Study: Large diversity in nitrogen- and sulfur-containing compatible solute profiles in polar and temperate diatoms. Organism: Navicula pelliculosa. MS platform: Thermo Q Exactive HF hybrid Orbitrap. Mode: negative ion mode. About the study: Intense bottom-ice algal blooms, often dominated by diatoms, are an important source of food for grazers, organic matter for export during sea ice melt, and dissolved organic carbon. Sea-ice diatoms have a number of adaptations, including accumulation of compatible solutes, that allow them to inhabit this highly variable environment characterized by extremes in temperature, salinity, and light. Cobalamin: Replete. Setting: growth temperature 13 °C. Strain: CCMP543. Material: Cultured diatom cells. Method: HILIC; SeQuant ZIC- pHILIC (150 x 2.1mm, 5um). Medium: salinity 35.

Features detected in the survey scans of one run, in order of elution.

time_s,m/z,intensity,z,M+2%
678,150.066,3.3e5,-,-
678,133.051,3.0e5,-,-
678,111.055,2.6e5,-,-
678,114.935,2.0e5,-,-
678,162.067,1.6e5,-,-
678,147.067,1.4e5,-,-
678,125.035,1.0e5,-,-
680,315.081,6.0e5,-,-
680,319.051,1.6e5,-,-
680,147.042,9.4e4,-,-
681,315.069,5.0e5,-,-
681,131.034,3.6e5,-,-
681,61.027,3.3e5,-,-
681,202.003,1.8e5,-,-
682,61.006,2.3e5,-,-
682,213.074,2.2e5,-,-
682,87.044,1.7e5,-,-
683,80.916,4.7e5,-,-
683,157.051,3.4e5,-,-
683,164.035,1.2e5,-,-
684,60.869,5.5e5,-,-
684,186.025,4.5e5,-,-
684,331.046,1.7e5,-,-
685,168.027,6.4e5,-,-
685,337.051,2.0e5,-,-
685,337.063,1.9e5,-,-
685,84.008,1.7e5,-,-
685,189.078,1.3e5,-,-
686,329.031,4.3e5,-,-
686,143.107,1.3e5,-,-
688,164.011,3.0e5,-,-
688,226.018,1.7e5,-,-
688,313.053,1.7e5,-,-
689,115.075,1.3e5,-,-
689,320.011,1.2e5,-,-
690,96.959,5.7e5,-,-
690,283.637,1.1e5,-,-
691,214.080,2.1e5,-,-
692,192.988,1.3e5,-,-
692,206.163,1.2e5,-,-
693,197.022,5.3e5,-,-
693,78.958,2.1e5,-,-
693,91.021,1.2e5,-,-
694,65.013,5.9e5,-,-
694,133.051,3.1e5,-,-
694,61.027,2.9e5,-,-
694,147.067,1.9e5,-,-
694,175.062,1.9e5,-,-
694,662.103,1.7e5,-,-
694,339.904,1.6e5,-,-
694,319.100,1.3e5,-,-
694,403.149,1.3e5,-,-
695,120.056,6.4e5,-,-
695,256.096,6.1e5,-,-
695,131.035,6.0e5,-,-
695,105.045,5.6e5,-,-
695,118.040,4.4e5,-,-
695,171.067,4.3e5,-,-
695,157.051,4.1e5,-,-
695,134.035,3.6e5,-,-
695,138.066,2.1e5,-,-
695,189.078,2.0e5,-,-
695,162.067,1.9e5,-,-
695,144.056,1.7e5,-,-
695,177.078,1.6e5,-,-
695,198.078,1.5e5,-,-
695,121.040,1.3e5,-,-
695,173.082,1.3e5,-,-
695,146.024,1.2e5,-,-
695,226.048,1.2e5,-,-
696,82.040,4.7e5,-,-
696,65.997,2.8e5,-,-
696,99.019,2.3e5,-,-
696,114.019,2.1e5,-,-
696,181.014,2.1e5,-,-
696,171.011,1.4e5,-,-
696,97.040,1.3e5,-,-
696,108.019,9.9e4,-,-
697,74.024,2.9e5,-,-
697,129.018,1.8e5,-,-
697,205.072,1.3e5,-,-
698,61.017,5.3e5,-,-
698,213.074,2.5e5,-,-
698,172.010,2.4e5,-,-
698,404.105,1.6e5,-,-
699,88.039,5.8e5,-,-
699,154.011,2.3e5,-,-
699,114.935,2.3e5,-,-
699,227.455,2.1e5,-,-
700,101.023,5.0e5,-,-
700,60.957,2.8e5,-,-
700,88.003,9.9e4,-,-
701,99.008,9.7e4,-,-
702,65.013,6.2e5,-,-
702,136.051,4.3e5,-,-
702,110.035,2.6e5,-,-
702,99.019,2.1e5,-,-
702,227.457,1.7e5,-,-
702,187.062,1.2e5,-,-
702,72.992,1.0e5,-,-
703,150.066,3.9e5,-,-
703,154.947,3.7e5,-,-
703,77.053,1.5e5,-,-
704,214.081,2.4e5,-,-
704,115.003,1.9e5,-,-
705,61.005,2.6e5,-,-
705,73.028,2.2e5,-,-
706,60.974,1.5e5,-,-
707,61.027,2.8e5,-,-
707,61.005,2.3e5,-,-
707,202.073,1.6e5,-,-
709,61.017,5.0e5,-,-
709,71.013,1.7e5,-,-
709,113.023,1.6e5,-,-
710,145.051,5.4e5,-,-
710,105.045,4.3e5,-,-
710,66.009,3.0e5,-,-
710,149.046,1.8e5,-,-
710,341.110,1.4e5,-,-
710,144.056,1.2e5,-,-
710,108.056,1.2e5,-,-
710,72.008,1.0e5,-,-
711,171.138,9.7e4,-,-
712,64.000,1.5e5,-,-
713,90.009,2.4e5,-,-
714,171.012,2.1e5,-,-
714,125.035,1.1e5,-,-
715,76.990,2.5e5,-,-
716,118.040,5.3e5,-,-
716,131.035,4.8e5,-,-
716,163.062,4.3e5,-,-
716,130.040,4.0e5,-,-
716,121.051,3.8e5,-,-
716,134.035,3.7e5,-,-
716,177.078,2.6e5,-,-
716,122.035,2.6e5,-,-
716,162.067,2.2e5,-,-
716,198.078,2.0e5,-,-
716,121.040,1.7e5,-,-
716,144.056,1.6e5,-,-
716,116.024,1.4e5,-,-
719,131.082,1.7e5,-,-
719,87.019,1.1e5,-,-
720,61.010,1.7e5,-,-
721,174.088,1.2e5,-,-
722,88.003,1.3e5,-,-
724,61.115,6.2e5,-,-
724,60.869,6.1e5,-,-
724,283.638,9.5e4,-,-
725,323.029,3.9e5,-,-
725,60.974,2.1e5,-,-
725,80.011,1.5e5,-,-
725,116.933,1.4e5,-,-
727,60.979,2.9e5,-,-
727,72.008,1.4e5,-,-
727,115.039,1.3e5,-,-
728,114.935,2.1e5,-,-
728,71.013,1.5e5,-,-
728,131.035,5.6e5,-,-
728,148.051,5.2e5,-,-
728,163.062,4.8e5,-,-
728,136.051,4.7e5,-,-
728,175.061,4.4e5,-,-
728,186.078,4.3e5,-,-
728,171.067,4.1e5,-,-
728,133.051,3.3e5,-,-
728,189.078,2.4e5,-,-
728,115.003,2.0e5,-,-
728,198.078,1.9e5,-,-
728,270.157,1.4e5,-,-
728,91.021,1.2e5,-,-
729,61.017,6.2e5,-,-
730,60.957,2.6e5,-,-
730,227.456,2.0e5,-,-
731,233.052,1.9e5,-,-
732,112.998,1.7e5,-,-
732,256.068,9.0e4,-,-
733,85.028,1.3e5,-,-
735,125.035,1.7e5,-,-
736,141.001,1.6e5,-,-
736,73.028,1.3e5,-,-
737,68.013,5.5e5,-,-
737,66.009,4.0e5,-,-
737,61.027,3.2e5,-,-
737,99.019,1.8e5,-,-
737,121.040,1.7e5,-,-
737,115.075,1.5e5,-,-
737,143.107,9.1e4,-,-
738,80.916,2.8e5,-,-
738,111.019,1.5e5,-,-
738,157.012,1.3e5,-,-
739,103.003,2.7e5,-,-
741,117.928,1.6e5,-,-
741,134.981,1.4e5,-,-
742,91.021,1.5e5,-,-
742,72.008,1.2e5,-,-
743,503.162,1.9e5,-,-
744,110.035,3.0e5,-,-
744,180.958,2.3e5,-,-
744,146.072,1.5e5,-,-
